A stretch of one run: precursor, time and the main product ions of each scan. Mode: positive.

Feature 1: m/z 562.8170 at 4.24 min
118.084,58;
156.070,23;
171.152,66;
188.071,24;
193.090,27;
197.127,25;
199.107,70;
199.148,53;
217.125,24;
221.127,27;
225.089,25;
226.115,36;
227.103,73;
229.152,100;
230.111,42;
244.126,23;
245.129,35;
326.174,36;
330.230,35;
344.177,57;
345.181,37;
405.727,32;
455.268,27;
472.294,35;
473.290,26;
546.247,26;
560.343,29;
561.280,47

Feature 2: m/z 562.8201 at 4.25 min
162.092,12;
171.152,16;
187.100,11;
193.098,20;
194.097,11;
199.144,26;
200.158,15;
204.143,12;
221.092,15;
229.122,17;
229.156,35;
230.117,48;
230.154,13;
236.148,10;
245.113,17;
245.130,21;
264.106,11;
267.163,11;
302.125,11;
339.187,19;
342.178,12;
344.183,100;
345.187,11;
355.158,13;
427.280,11;
430.210,11;
455.248,15;
472.249,18

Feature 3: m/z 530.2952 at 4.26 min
132.098,18;
138.080,23;
148.066,19;
160.042,14;
169.137,14;
197.110,19;
206.100,25;
215.135,17;
216.151,14;
229.163,100;
230.146,43;
233.136,14;
246.118,14;
248.082,15;
271.145,25;
273.119,17;
275.091,18;
286.190,14;
296.156,14;
318.117,16;
335.218,18;
338.193,15;
384.311,14;
399.205,19;
430.229,14;
479.742,15;
528.286,35;
530.296,78

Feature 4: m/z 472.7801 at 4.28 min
86.077,19;
86.093,44;
129.102,81;
132.103,61;
201.114,20;
229.118,43;
229.158,37;
242.192,41;
244.119,22;
245.137,35;
250.153,19;
254.128,19;
255.114,20;
256.121,19;
260.196,98;
261.187,34;
262.197,22;
272.159,18;
273.126,100;
300.158,27;
353.219,19;
370.184,18;
371.153,18;
373.275,42;
388.160,90;
441.181,22;
459.193,59;
470.230,21

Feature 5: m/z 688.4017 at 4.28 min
116.070,22;
172.114,27;
181.097,21;
199.109,27;
211.143,20;
212.133,23;
229.150,100;
230.111,29;
244.128,89;
245.122,43;
248.065,20;
249.159,22;
257.127,20;
276.132,24;
307.092,21;
313.165,25;
313.196,29;
326.207,29;
331.149,20;
331.190,18;
344.174,23;
363.181,41;
440.244,72;
441.240,33;
579.159,21;
678.228,20;
686.358,23;
686.388,30

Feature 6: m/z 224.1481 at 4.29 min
78.986,72;
124.079,77;
142.068,98;
178.052,58;
182.106,98;
201.130,100;
204.072,65

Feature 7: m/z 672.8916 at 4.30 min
172.117,46;
185.123,23;
201.123,50;
217.137,100;
228.142,20;
229.126,21;
229.148,22;
242.191,27;
245.133,52;
247.125,39;
272.159,19;
300.153,42;
310.171,20;
318.123,21;
334.163,59;
335.163,24;
344.183,30;
355.268,28;
360.151,24;
360.195,21;
361.166,46;
431.195,25;
447.243,18;
473.275,39;
544.286,46;
555.393,22;
654.439,18;
672.895,40

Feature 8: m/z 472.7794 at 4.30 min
129.100,78;
132.096,40;
138.179,22;
159.075,27;
166.089,25;
169.079,24;
211.081,42;
212.038,22;
229.117,29;
229.159,91;
244.127,23;
245.134,26;
260.205,91;
263.056,22;
269.182,48;
273.133,100;
282.153,22;
300.158,28;
312.196,22;
326.213,33;
347.674,22;
355.186,28;
368.174,45;
373.287,33;
388.147,39;
459.197,46;
461.151,23;
461.187,33

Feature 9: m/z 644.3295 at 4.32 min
116.073,11;
203.072,6;
213.122,13;
227.100,10;
229.107,9;
229.157,100;
230.153,20;
244.127,9;
246.118,6;
255.114,21;
257.158,28;
269.129,6;
340.186,22;
341.183,12;
360.195,6;
365.223,11;
372.164,14;
380.164,15;
388.190,9;
416.186,7;
418.211,7;
455.171,7;
491.272,6;
493.248,8;
494.272,7;
513.252,6;
600.310,8;
644.334,37

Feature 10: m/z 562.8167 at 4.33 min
132.099,11;
171.144,23;
185.084,11;
187.103,14;
193.094,13;
197.128,17;
199.110,26;
199.145,16;
200.151,17;
215.140,16;
217.141,17;
227.110,38;
229.121,14;
229.156,39;
245.113,16;
267.120,12;
267.169,14;
280.119,15;
296.230,12;
317.123,18;
342.162,18;
344.135,14;
344.183,100;
362.186,19;
454.231,20;
463.192,13;
472.223,18;
477.220,13

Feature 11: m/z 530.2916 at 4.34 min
110.063,8;
116.074,8;
127.090,8;
154.089,9;
155.081,18;
177.109,9;
182.076,10;
200.072,39;
217.135,9;
225.073,14;
229.157,100;
230.171,32;
244.096,11;
244.121,11;
245.116,11;
256.105,10;
267.137,21;
271.145,15;
272.152,15;
275.152,11;
284.141,9;
295.172,9;
299.145,32;
300.143,16;
305.127,11;
376.214,9;
385.260,8;
437.230,8

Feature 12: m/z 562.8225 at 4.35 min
118.088,23;
120.081,24;
133.058,13;
136.076,14;
171.129,13;
171.150,27;
185.091,13;
199.148,20;
218.108,14;
227.109,13;
229.154,47;
233.090,13;
241.137,14;
245.131,36;
273.084,15;
279.142,24;
306.141,19;
344.181,100;
345.136,13;
350.982,14;
375.243,16;
428.278,17;
458.260,13;
463.768,15;
472.238,19;
542.186,14;
553.257,17;
555.334,20

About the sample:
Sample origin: Staphylococcus hominis
MS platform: maXis
Study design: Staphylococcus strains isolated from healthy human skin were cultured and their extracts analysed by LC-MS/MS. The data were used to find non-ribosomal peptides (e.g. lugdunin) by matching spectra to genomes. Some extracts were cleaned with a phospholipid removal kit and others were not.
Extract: methanol
Setting: healthy human skin isolate
Medium: Tryptic Soy Broth
Material: bacterial culture supernatant extract
Dataset: Staphylococcus healthy skin isolates
